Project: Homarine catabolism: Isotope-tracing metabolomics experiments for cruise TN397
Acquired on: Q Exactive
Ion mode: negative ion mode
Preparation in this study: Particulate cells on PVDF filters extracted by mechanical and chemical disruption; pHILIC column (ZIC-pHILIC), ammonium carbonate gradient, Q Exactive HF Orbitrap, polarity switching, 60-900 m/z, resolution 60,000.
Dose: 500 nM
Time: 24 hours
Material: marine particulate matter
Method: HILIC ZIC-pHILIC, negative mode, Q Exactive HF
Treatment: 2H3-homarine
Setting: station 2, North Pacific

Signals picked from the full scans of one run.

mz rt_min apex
151.0616 7.22 7.2e4
103.0390 7.22 5.9e4
178.0617 7.22 4.7e4
228.0891 7.22 4.7e4
148.0430 7.23 1.4e5
199.0735 7.25 4.7e4
226.0833 7.28 8.4e4
61.0368 7.28 7.8e4
117.0910 7.28 4.2e4
129.0548 7.29 4.9e4
77.9685 7.29 4.7e4
109.0050 7.31 1.3e5
61.0020 7.32 2.0e5
78.9177 7.32 5.1e4
154.9466 7.32 4.3e4
191.0933 7.34 6.1e4
115.0291 7.35 5.7e4
188.0575 7.35 5.3e4
191.0568 7.35 4.6e4
61.0174 7.38 4.2e5
235.1214 7.38 4.8e4
85.0396 7.40 4.4e4
214.0810 7.41 9.1e4
293.1763 7.41 5.7e4
80.0107 7.41 5.5e4
210.0783 7.43 4.2e4
199.1702 7.44 5.8e4
235.1213 7.47 5.5e4
257.9392 7.47 5.2e4
61.0021 7.49 2.3e5
61.0269 7.49 9.8e4
162.0414 7.50 2.2e5
326.0590 7.50 1.6e5
61.0431 7.50 5.8e4
125.9938 7.52 3.8e5
61.0359 7.52 9.7e4
146.0544 7.52 6.2e4
164.0823 7.54 8.0e4
114.9353 7.54 5.8e4
76.9868 7.55 2.3e5
61.0368 7.55 9.2e4
151.0392 7.55 5.0e4
188.0573 7.55 4.3e4
122.0349 7.57 2.7e5
115.0291 7.57 5.8e4
117.0191 7.57 5.1e4
137.0459 7.58 6.9e4
115.0503 7.58 6.0e4
204.0886 7.58 5.4e4
85.0032 7.58 5.4e4
187.0734 7.58 5.3e4
109.0509 7.58 4.8e4
96.0444 7.58 4.3e4
155.0819 7.61 7.9e4
154.9466 7.63 8.6e4
146.0457 7.63 6.4e4
100.0029 7.63 6.2e4
94.0368 7.63 4.2e4
122.0349 7.64 2.7e5
61.0270 7.64 9.3e4
150.0300 7.64 5.3e4
211.9124 7.64 5.2e4
213.0739 7.66 1.0e5
73.0158 7.66 8.6e4
115.0056 7.66 5.2e4
112.0142 7.66 4.8e4
179.0567 7.66 4.2e4
61.1152 7.67 1.8e5
194.9056 7.67 5.5e4
68.0243 7.67 5.5e4
172.9573 7.69 2.9e5
302.0008 7.71 1.3e5
239.1400 7.71 4.8e4
107.0491 7.72 6.6e4
210.0784 7.72 5.3e4
150.0164 7.74 6.5e4
180.0522 7.74 5.7e4
129.0912 7.75 1.2e5
93.0003 7.75 7.2e4
85.0396 7.75 6.3e4
155.0356 7.75 4.5e4
61.0023 7.77 2.1e5
203.0823 7.77 1.3e5
471.9438 7.77 6.3e4
199.1701 7.77 5.3e4
214.0812 7.78 1.2e5
98.0348 7.78 7.3e4
109.9410 7.78 4.7e4
78.9657 7.81 4.3e4
148.0508 7.86 4.5e5
157.0513 7.86 3.7e5
171.0670 7.86 3.3e5
135.0667 7.86 2.3e5
189.0777 7.86 1.7e5
119.0241 7.86 1.7e5
133.0398 7.86 1.5e5
160.0509 7.86 1.4e5
179.0569 7.86 1.3e5
202.0731 7.86 1.2e5
178.0618 7.86 1.1e5
